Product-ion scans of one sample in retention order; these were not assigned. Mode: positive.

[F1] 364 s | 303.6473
184.077 100
212.239 55
104.107 53
112.990 49
255.001 39
124.997 37
240.101 35
181.026 34
136.090 32
117.071 30
183.086 29
136.931 29
211.007 27
162.943 27
205.014 27
157.098 27
105.108 26
132.105 26

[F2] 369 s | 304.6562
240.101 100
184.074 51
104.106 38
125.001 35
181.026 34
162.952 30
112.990 26
192.956 23
136.931 21
233.085 21
210.964 17
285.998 16
241.107 16
171.085 15
249.935 15
107.086 15
289.163 15
154.939 14

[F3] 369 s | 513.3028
513.302 100
391.140 17
368.159 16
243.207 16
343.005 16
261.226 16
184.071 14
262.224 14
404.956 14
211.960 13
385.172 13
264.197 13
123.114 13
111.083 12
125.100 12
149.098 12
289.214 12
422.332 12

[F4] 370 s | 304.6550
240.102 100
184.075 89
212.240 77
162.947 76
266.109 64
154.944 61
239.032 55
110.110 54
163.961 54
245.132 54
105.070 50
149.061 50
252.111 49
124.980 48
168.932 48
241.106 48
137.025 47
181.027 46

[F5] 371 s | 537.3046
537.302 100
251.116 17
322.167 17
277.138 16
287.130 16
525.274 15
424.215 15
427.250 15
138.063 14
222.115 14
291.163 14
534.335 14
133.990 14
325.053 14
454.988 14
335.221 13
262.920 13
430.807 13

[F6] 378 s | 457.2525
331.152 100
332.152 21
382.875 15
109.100 15
344.942 14
111.046 13
147.124 13
457.257 13
270.215 13
187.093 12
116.069 12
181.066 12
341.202 12
374.845 11
181.085 11
195.137 11
333.166 11
158.959 11

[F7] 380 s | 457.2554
331.153 100
332.156 43
156.039 34
417.233 29
295.062 25
176.993 23
209.075 21
357.173 20
149.137 19
187.112 19
339.171 18
169.045 18
161.097 18
325.186 18
113.022 17
197.058 16
277.178 16
337.297 16

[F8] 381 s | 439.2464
266.285 100
267.288 33
284.295 31
98.983 15
285.294 10
364.263 8
439.247 7
155.011 7
268.291 5
124.998 3

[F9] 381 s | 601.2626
601.263 100
467.752 24
504.163 15
217.022 14
341.142 14
504.244 13
363.030 13
482.374 13
599.267 13
173.096 12
303.150 12
362.113 12
437.217 12
451.239 12
530.657 12
429.738 12
325.010 12
468.514 11

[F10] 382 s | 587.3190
587.317 100
184.073 14
513.794 9
302.149 9
433.207 8
567.744 8
248.958 7
171.104 7
280.185 6
221.111 6
239.239 6
327.177 6
357.135 6
203.065 6
309.209 6
293.062 6
104.110 6
240.055 6

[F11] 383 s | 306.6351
136.932 100
154.941 59
192.957 57
246.987 50
211.961 48
210.968 37
195.967 34
172.949 30
121.101 28
118.922 27
241.970 26
109.099 24
228.978 24
267.996 23
213.978 20
229.972 20
125.100 18
215.961 18

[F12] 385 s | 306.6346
136.931 100
154.945 75
228.976 61
210.968 49
192.955 42
172.948 31
229.981 30
95.082 28
91.056 25
184.070 24
181.029 21
233.088 20
147.123 19
197.032 18
104.110 18
109.100 18
105.069 17
177.178 17

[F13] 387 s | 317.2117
117.069 100
105.069 50
143.085 49
107.050 44
133.102 43
129.070 38
159.082 30
171.118 26
189.127 26
133.064 25
107.084 24
95.083 24
251.152 24
197.126 23
159.117 23
119.086 23
121.100 23
121.063 20

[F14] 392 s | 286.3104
131.000 100
98.975 29
109.029 20
112.991 20
135.110 20
111.019 19
117.022 19
112.082 18
118.023 17
191.029 17
175.034 17
276.040 16
149.016 16
164.987 16
185.114 16
204.092 15
245.026 15
136.936 14

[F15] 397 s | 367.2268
123.079 100
119.084 86
277.165 78
302.904 74
141.075 71
287.930 71
134.095 66
321.141 65
179.112 63
115.051 62
146.095 62
317.207 61
128.057 59
225.127 57
306.928 56
147.117 55
149.132 55
351.012 54

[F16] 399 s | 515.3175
515.319 100
156.034 7
351.090 7
185.046 6
295.219 6
369.206 6
140.112 6
197.004 6
348.199 6
184.078 6
259.082 6
374.849 6
314.872 5
342.817 5
285.063 5
365.225 5
323.161 5
375.184 5

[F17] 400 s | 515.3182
515.319 100
238.973 11
138.054 11
249.118 11
401.871 11
131.005 10
211.172 10
364.993 10
91.048 9
191.022 9
413.143 9
499.028 9
341.184 9
318.697 9
342.190 8
191.185 8
201.056 8
140.119 8

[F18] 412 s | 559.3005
195.004 100
365.309 29
256.901 21
371.109 21
307.224 20
187.107 19
287.939 19
401.233 19
213.164 18
363.181 17
209.075 17
176.995 16
365.088 16
432.858 16
366.303 16
425.154 16
207.966 15
352.931 15

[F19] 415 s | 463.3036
294.316 100
463.300 26
392.296 20
312.326 14
269.127 8
338.204 7
343.230 7
242.128 7
295.319 7
403.278 7
195.060 7
461.228 7
109.062 6
155.007 6
109.098 6
112.994 6
135.117 6
215.060 6

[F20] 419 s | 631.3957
327.191 100
328.197 38
325.193 13
211.091 10
104.101 10
325.160 10
246.942 9
247.962 9
570.325 9
315.953 9
167.976 9
379.250 9
491.658 9
528.568 9
427.155 9
142.122 8
330.204 8
507.798 8

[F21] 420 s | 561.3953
561.393 100
209.000 24
105.108 24
338.943 20
123.080 20
403.131 18
427.187 17
195.002 16
178.177 16
281.101 16
401.243 16
145.103 15
453.286 14
124.045 14
324.905 14
465.313 14
227.999 13
541.210 13

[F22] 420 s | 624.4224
184.074 100
185.079 19
102.068 15
317.181 13
624.427 13
101.055 13
322.245 13
224.103 13
622.039 12
411.889 11
249.167 11
297.149 11
432.861 11
230.165 11
265.141 11
345.130 10
222.097 10
293.132 10

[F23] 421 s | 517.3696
517.371 100
131.066 17
154.051 17
395.220 16
432.866 16
323.686 15
327.187 15
513.201 13
179.066 13
243.952 13
461.334 12
279.159 11
218.087 11
269.041 11
296.875 11
419.204 10
189.099 9
221.066 9

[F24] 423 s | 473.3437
473.341 100
418.292 23
249.197 22
191.129 20
471.264 19
192.897 16
229.130 16
301.931 16
189.017 16
329.242 16
107.965 15
432.225 15
123.114 15
420.987 15
289.092 14
303.149 14
324.023 14
251.031 14

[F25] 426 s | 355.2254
136.115 100
145.104 82
146.099 68
117.070 68
141.068 66
105.074 61
134.095 55
133.106 50
266.197 43
135.100 42
130.084 42
173.096 41
198.129 40
270.929 40
165.988 39
197.133 39
245.008 39
171.114 38

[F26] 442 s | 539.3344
367.320 100
368.325 20
97.064 13
125.134 13
123.120 10
137.129 10
475.353 10
97.103 10
369.336 10
360.244 9
197.133 9
167.136 9
95.080 9
98.985 9
136.117 9
155.113 9
210.193 9
291.126 9

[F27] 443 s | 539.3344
367.319 100
368.321 25
97.105 20
298.937 19
371.868 19
95.084 18
135.117 18
390.097 18
109.098 17
363.921 17
353.133 15
123.076 15
293.285 15
342.923 15
347.264 15
205.051 15
208.227 15
235.101 14

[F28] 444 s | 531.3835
531.385 100
335.224 27
373.267 23
387.147 23
492.342 22
401.165 20
403.316 19
321.214 19
150.130 17
265.106 17
310.031 17
425.224 17
367.155 16
461.241 16
399.238 16
459.345 16
473.299 15
488.266 15

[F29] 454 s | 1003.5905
373.235 100
245.116 48
374.238 24
164.082 16
215.141 12
246.118 12
355.225 10
653.344 9
193.085 6
233.150 6
356.229 6
375.242 5
247.121 5
121.026 4
232.145 4
219.100 4
217.123 4
244.106 4

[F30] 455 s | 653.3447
653.343 100
575.306 24
594.315 24
593.340 22
635.326 20
562.288 18
293.149 18
259.148 17
214.091 17
212.150 17
184.081 16
472.298 16
167.102 15
498.236 15
532.303 15
340.205 14
409.284 14
519.234 14

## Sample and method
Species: Acropora yongei
Instrument: maXis
Preparation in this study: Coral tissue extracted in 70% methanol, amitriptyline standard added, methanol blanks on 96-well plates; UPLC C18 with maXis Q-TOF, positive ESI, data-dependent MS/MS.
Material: coral tissue extract
Extract: 70% methanol
Method: C18 UPLC, positive ESI, maXis Q-TOF
Data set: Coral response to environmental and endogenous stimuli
